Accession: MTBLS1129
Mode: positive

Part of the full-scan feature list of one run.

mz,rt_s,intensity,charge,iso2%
196.988,32,4.5e4,-,-
113.036,33,3.6e5,-,-
263.008,33,5.9e4,-,-
169.037,33,1.7e5,-,-
219.020,33,1.5e5,1,-
174.995,34,1.3e5,1,-
204.124,34,3.8e5,1,-
123.058,34,1.4e6,1,-
133.033,34,3.1e5,1,3
150.060,34,1.1e5,1,-
324.043,35,5.0e4,1,6
265.023,35,4.2e4,-,-
220.999,36,2.1e5,1,1
159.030,36,1.9e5,-,-
409.002,36,6.0e4,1,3
272.970,36,4.0e4,-,-
137.051,36,4.4e6,-,-
138.050,36,6.6e5,1,-
137.166,36,6.1e5,1,-
119.037,36,2.1e5,-,-
137.318,36,1.7e5,-,-
247.141,36,8.5e4,1,2
357.038,36,7.8e4,1,4
110.036,36,7.7e4,-,-
311.032,36,6.9e4,1,-
374.025,36,5.1e4,1,4
282.122,40,3.0e5,1,1
150.079,40,8.5e4,1,-
153.042,41,1.8e6,1,-
136.016,41,1.0e5,-,-
348.072,41,9.7e4,1,-
236.995,41,7.8e4,-,-
130.050,41,6.2e4,-,-
110.036,41,6.0e4,-,-
202.180,45,7.4e4,1,-
113.036,48,7.1e4,-,-
152.058,49,4.9e4,-,-
329.029,50,1.5e5,-,-
267.059,51,3.8e5,1,-
464.096,51,4.5e4,1,4
182.084,51,4.8e5,1,1
136.078,51,9.6e5,-,-
165.057,51,5.9e5,1,1
123.046,51,3.5e5,1,-
119.051,51,3.4e5,1,-
147.046,51,2.5e5,1,1
91.056,51,1.1e5,1,-
95.051,51,9.1e4,1,-
266.033,51,5.5e4,-,-
266.037,52,5.7e4,-,-
132.102,55,5.7e4,-,-
86.098,55,5.3e4,-,-
216.056,55,4.2e4,-,-
132.102,60,1.4e5,1,-
216.056,60,1.0e5,1,-
432.238,60,8.6e4,1,-
86.098,60,7.3e4,1,-
301.143,60,6.8e4,-,-
347.149,60,4.7e4,1,3
84.960,61,1.1e6,-,-
186.924,61,2.2e5,-,-
344.879,61,2.0e5,-,-
298.045,61,1.1e5,-,-
215.922,61,4.3e4,-,-
241.980,61,4.0e4,-,-
152.058,88,1.4e5,1,-
559.150,88,9.7e4,1,4
137.047,89,4.6e5,1,-
291.070,89,2.9e5,1,1
307.045,89,9.7e4,-,-
214.919,91,1.0e6,1,-
84.960,91,9.7e5,-,-
186.924,91,2.1e5,-,-
344.879,91,1.9e5,-,-
238.886,91,1.1e5,-,-
214.090,92,7.1e4,-,-
143.998,104,1.2e5,1,-
137.046,106,6.4e4,1,-
188.066,106,1.3e5,1,1
275.077,106,4.7e4,1,-
125.987,110,1.4e5,-,-
153.041,113,6.2e4,1,-
120.083,114,3.4e6,1,-
103.055,114,1.0e6,1,-
166.086,114,6.5e5,1,1
95.051,114,1.3e5,1,-
369.110,114,1.3e5,1,-
118.066,114,1.3e5,-,-
250.038,114,8.8e4,1,-
120.336,114,8.3e4,-,-
102.046,114,6.1e4,-,-
149.060,114,5.5e4,1,-
572.138,114,5.2e4,1,6
91.054,114,4.9e4,1,-
119.072,114,4.0e4,-,-
320.096,116,6.0e5,1,1
298.115,116,4.0e4,1,-
617.203,116,2.7e5,1,3
336.071,116,9.0e4,1,7
488.235,118,1.6e5,1,-
305.086,119,8.7e4,1,-
320.098,120,1.2e5,-,-
166.074,120,1.1e5,-,-
214.919,121,1.0e6,1,-
84.960,121,9.5e5,-,-
344.879,121,1.9e5,-,-
232.930,121,1.0e5,-,-
241.981,121,4.0e4,-,-
143.998,122,8.3e4,-,-
172.073,126,1.2e6,1,1
128.047,126,2.9e5,-,-
242.100,127,5.1e4,1,-
217.104,127,2.0e5,-,-
220.117,127,1.3e5,-,-
258.064,127,4.9e4,-,-
230.141,128,9.8e4,1,-
334.113,128,1.5e5,1,-
180.087,128,6.5e4,1,-
384.116,128,4.0e4,1,-
247.128,129,4.5e4,-,-
267.173,131,3.2e6,1,1
289.153,131,8.7e4,1,-
267.467,131,8.1e4,1,-
232.154,133,4.4e4,1,-
365.213,134,1.3e5,2,-
391.229,135,4.4e4,3,-
261.133,138,1.4e5,-,-
148.113,140,4.2e4,1,-
132.081,140,7.6e4,1,-
485.359,140,5.4e4,1,4
289.049,140,4.5e4,-,-
188.073,140,3.0e6,1,1
146.060,140,7.1e5,1,-
144.081,140,4.0e5,1,-
118.066,140,3.8e5,1,-
205.098,140,1.5e5,1,-
170.060,140,1.4e5,1,-
159.092,140,9.5e4,-,-
143.074,140,8.7e4,-,-
117.058,140,8.1e4,-,-
188.320,140,7.9e4,-,-
115.055,140,7.5e4,1,-
142.066,140,4.2e4,-,-
261.143,141,4.4e4,-,-
261.147,145,1.8e5,-,-
143.998,146,6.7e4,-,-
305.158,146,9.6e4,1,-
155.155,147,6.1e4,1,-
214.919,151,1.2e6,1,-
84.960,151,9.8e5,-,-
186.924,151,2.2e5,-,-
344.879,151,2.0e5,-,-
232.930,151,1.1e5,-,-
298.044,151,7.3e4,-,-
279.094,151,6.1e4,1,-
510.585,152,1.6e5,3,-
295.130,152,5.1e4,1,-
349.184,153,7.5e4,1,-
591.420,156,1.1e5,1,5
296.214,156,8.1e4,2,-
578.177,156,4.8e4,2,-
679.067,156,2.2e5,1,-
679.212,156,2.0e5,-,-
678.928,156,1.8e5,1,-
660.775,156,1.7e5,-,-
792.076,156,1.6e5,1,-
660.917,156,1.6e5,-,-
770.737,156,1.5e5,1,-
679.355,156,1.5e5,-,-
709.937,156,1.4e5,-,-
791.911,156,1.4e5,3,-
660.633,156,1.3e5,1,-
770.568,156,1.2e5,3,-
661.059,156,1.1e5,-,-
792.407,156,9.7e4,-,-
828.091,156,9.5e4,1,-
771.067,156,9.5e4,-,-
710.221,156,9.3e4,-,-
679.494,156,8.3e4,-,-
594.315,156,7.8e4,-,-
578.304,156,7.6e4,-,-
578.430,156,7.4e4,-,-
594.435,156,6.8e4,-,-
828.421,156,6.6e4,-,-
661.204,156,5.9e4,-,-
594.186,156,5.7e4,2,-
594.565,156,5.5e4,-,-
660.489,156,5.0e4,1,-
578.557,156,4.8e4,-,-
924.680,156,4.6e4,1,-
679.643,156,4.3e4,-,-
950.292,156,4.2e4,1,-
770.398,156,4.2e4,1,-
710.079,156,1.3e5,-,-
709.794,156,9.1e4,1,-
670.923,156,6.5e4,-,-
827.924,156,6.4e4,3,-
710.366,156,5.7e4,-,-
782.574,156,5.6e4,-,-
671.064,156,5.6e4,-,-
678.779,156,5.2e4,1,-
670.785,156,4.9e4,-,-
782.404,156,4.4e4,3,-
671.209,156,4.1e4,-,-
791.738,156,4.0e4,1,-
671.071,157,5.8e4,-,-
316.212,157,2.7e5,1,2
393.208,160,5.2e4,1,-
667.096,160,4.4e4,-,-
777.887,162,4.3e4,2,-
758.973,162,4.9e4,-,-
432.280,165,4.1e4,1,-
437.235,165,3.9e4,1,-
599.389,166,4.7e4,1,6
397.227,167,5.2e4,2,-
565.603,172,5.7e4,3,-
469.752,172,5.1e4,-,-
469.501,172,4.8e4,2,-
393.202,173,8.2e4,2,-
393.452,173,7.2e4,-,-
523.935,173,3.9e4,3,-
214.919,181,1.1e6,1,-
84.960,181,9.2e5,-,-
186.924,181,2.1e5,-,-
232.930,181,1.0e5,-,-
298.045,181,6.1e4,-,-
279.095,181,6.1e4,-,-
258.215,184,1.1e5,1,-
515.419,184,5.4e4,1,5
505.594,186,4.8e4,3,-
470.761,187,4.9e4,2,-
713.686,189,4.2e4,3,-
239.088,190,4.2e4,1,-
182.191,190,9.4e5,1,1
430.242,193,5.9e4,1,3
97.992,194,4.9e4,-,-
769.247,200,4.2e4,-,-
655.955,204,4.0e4,-,-
214.919,211,1.0e6,1,-
84.960,211,8.7e5,-,-
186.924,211,1.9e5,-,-
298.045,211,4.9e4,-,-
218.212,213,1.1e5,1,-
171.150,213,8.9e4,1,-
712.049,213,4.1e4,3,-
678.576,214,6.4e4,1,-
678.779,214,5.6e4,-,-
848.214,214,4.8e4,-,-
847.960,214,5.0e4,2,-
233.080,217,1.6e5,1,-
646.573,218,5.2e4,1,-
884.676,221,8.3e4,-,-
885.078,221,4.4e4,-,-
737.403,221,9.3e4,-,-
884.882,221,7.6e4,-,-
884.481,221,6.9e4,1,-
737.236,221,6.8e4,3,-
737.736,221,4.9e4,-,-
761.913,227,2.1e5,1,-
914.093,227,2.1e5,1,-
914.296,227,1.7e5,1,-
761.749,227,1.5e5,3,-
913.895,227,1.5e5,1,-
762.246,227,1.2e5,-,-
914.496,227,1.1e5,1,-
761.580,227,6.1e4,1,-
914.694,227,5.8e4,-,-
913.693,227,5.1e4,-,-
768.238,227,4.1e4,1,-
214.919,241,1.0e6,1,-
84.960,241,9.2e5,-,-
298.045,241,4.6e4,-,-
246.244,256,1.6e5,1,-
435.167,257,2.1e5,1,47
187.127,257,2.0e5,1,4
261.110,259,5.1e4,-,-
412.285,263,1.4e5,1,7
430.296,263,9.9e4,1,4
252.636,263,5.8e4,2,-
504.262,263,4.4e4,1,5
261.110,264,1.3e5,1,-
214.919,271,1.0e6,1,-
84.960,271,9.2e5,-,-
158.154,280,1.3e5,1,-
225.195,283,5.0e4,1,-
274.276,294,4.1e5,1,1
414.299,294,1.4e5,1,3
230.246,295,4.0e4,1,-
290.271,297,1.0e5,1,-
214.919,301,9.9e5,1,-
84.960,301,8.8e5,-,-
232.929,301,8.6e4,-,-
279.097,301,6.0e4,-,-
298.045,301,4.1e4,-,-
125.987,301,1.9e5,-,-
200.238,304,1.2e5,1,-
491.232,306,8.3e4,1,52
215.158,306,6.1e4,1,6
242.285,307,2.2e5,1,-
372.244,314,5.7e4,1,3
280.263,319,7.0e4,1,-
387.323,320,5.4e4,1,3
459.245,327,6.7e5,1,2
475.221,327,1.4e5,1,7
413.337,329,6.7e4,1,3
214.919,331,1.0e6,-,-
84.960,331,8.3e5,-,-
344.879,331,1.8e5,-,-
232.930,331,9.6e4,-,-
279.096,331,5.4e4,1,-
354.284,337,9.6e4,1,2
359.239,337,8.1e4,1,-
337.105,337,2.9e5,1,2
468.310,338,4.6e5,1,2
253.633,338,7.1e4,2,-
104.108,338,6.2e4,1,-
263.201,339,4.0e4,1,-
494.323,341,6.5e4,-,-
282.281,343,9.4e5,1,-
300.292,343,8.4e4,1,2
289.143,344,9.5e4,1,2
518.323,344,5.2e4,1,-
452.278,347,1.3e5,1,-
494.326,348,1.2e6,1,2
266.641,348,1.8e5,2,-
516.306,348,9.0e4,1,-
494.549,348,5.0e4,1,-
299.222,351,1.3e5,1,7
520.341,355,3.0e5,1,3
279.647,355,5.7e4,2,-
544.337,355,5.8e4,1,5
482.326,358,6.1e5,1,2
260.641,358,7.7e4,2,-
504.306,358,4.6e4,1,4
526.291,358,4.2e4,1,-
568.339,359,1.1e5,1,-
196.171,360,1.2e5,-,-
478.294,360,2.6e5,1,3
502.293,360,1.7e5,1,-
603.293,360,5.8e4,-,-
214.919,361,9.3e5,1,-
84.960,361,8.6e5,-,-
520.341,361,3.1e6,1,3
542.321,361,7.6e5,1,-
544.342,361,6.1e5,1,3
279.650,361,5.9e5,2,-
520.574,361,1.7e5,1,-
604.293,361,1.0e5,1,5
566.322,361,9.6e4,1,-
520.754,361,6.1e4,1,-
539.316,361,5.6e4,2,-
271.660,361,4.5e4,2,-
520.869,361,4.1e4,1,-
104.108,362,1.4e5,1,-
291.646,362,8.7e4,2,-
436.282,363,4.5e4,1,4
424.283,367,6.6e4,-,-
508.341,368,1.1e5,1,3
454.293,369,1.3e5,1,3
313.275,369,1.1e5,1,2
279.233,370,1.6e5,1,-
462.298,370,6.7e4,1,3
496.342,370,3.5e6,1,3
518.322,370,1.4e6,1,-
267.648,370,5.8e5,2,-
496.567,370,2.2e5,1,-
580.292,370,1.3e5,1,4
515.317,370,1.1e5,2,-
184.074,370,9.5e4,1,-
496.745,370,7.9e4,1,-
534.293,370,6.9e4,1,9
518.555,370,6.5e4,1,-
496.856,370,5.1e4,1,-
309.625,370,4.5e4,2,-
603.298,370,4.1e4,1,-
240.099,370,4.1e4,1,-
515.312,371,1.0e5,2,-
478.324,374,3.5e5,1,6
504.308,375,4.2e4,1,-
303.232,375,1.1e5,1,-
269.210,375,9.1e4,1,-
292.654,375,4.1e4,2,-
546.358,376,2.5e5,1,3
313.236,376,1.8e5,1,2
752.515,376,7.1e4,1,9
568.337,376,1.0e5,1,-
246.626,376,2.0e5,-,-
708.487,376,1.4e5,1,6
492.240,376,1.2e5,1,-
449.198,376,9.9e4,1,-
473.269,376,5.8e4,2,-
247.125,376,4.0e4,-,-
454.295,377,2.7e6,1,2
436.284,377,2.6e5,1,2
476.274,377,2.4e5,1,-
454.509,377,1.2e5,1,-
454.679,377,4.7e4,1,-
713.443,377,4.1e4,1,10
496.347,377,8.4e6,-,-
494.293,377,3.4e5,2,-
